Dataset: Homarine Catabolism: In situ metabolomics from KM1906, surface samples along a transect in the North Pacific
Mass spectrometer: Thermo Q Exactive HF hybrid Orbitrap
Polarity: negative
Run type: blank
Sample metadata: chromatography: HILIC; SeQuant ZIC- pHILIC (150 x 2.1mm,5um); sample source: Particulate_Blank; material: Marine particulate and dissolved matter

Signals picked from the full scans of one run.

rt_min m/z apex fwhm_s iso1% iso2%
7.16 131.083 2.7e5 17 - -
7.16 61.115 1.5e5 28 - -
7.16 115.033 1.2e5 14 - -
7.16 311.902 7.3e4 14 - -
7.16 171.066 6.2e4 9 - -
7.17 107.035 2.9e5 7 - -
7.17 95.983 9.2e4 36 - -
7.17 195.905 9.2e4 42 - -
7.17 234.921 8.6e4 13 - -
7.17 148.051 7.3e4 10 - -
7.17 150.937 5.9e4 19 - -
7.19 288.909 8.6e4 16 - -
7.19 212.937 6.5e4 24 - -
7.19 117.928 6.3e4 23 - -
7.19 71.013 5.5e4 6 - -
7.20 310.902 2.7e5 15 - -
7.20 132.983 1.3e5 45 - -
7.20 186.973 7.0e4 24 - -
7.20 129.055 6.7e4 24 - -
7.20 248.080 6.3e4 11 - -
7.20 111.019 5.0e4 15 - -
7.22 61.017 3.6e5 7 - -
7.22 61.001 2.1e5 5 - -
7.22 93.044 8.1e4 10 - -
7.22 136.957 6.7e4 12 - -
7.22 94.931 6.5e4 12 - -
7.22 171.102 6.1e4 10 - -
7.22 109.941 4.9e4 6 - -
7.23 194.905 4.4e5 100 - -
7.23 95.975 2.0e5 5 - -
7.23 165.018 1.5e5 51 - -
7.23 167.057 1.3e5 32 - -
7.23 560.876 7.2e4 8 - -
7.23 134.972 6.8e4 30 - -
7.25 140.965 1.2e5 42 - -
7.25 241.218 7.0e4 7 - -
7.26 187.097 2.4e5 69 - -
7.26 339.904 6.5e4 13 - -
7.26 312.172 4.7e4 17 - -
7.28 61.001 2.4e5 19 - -
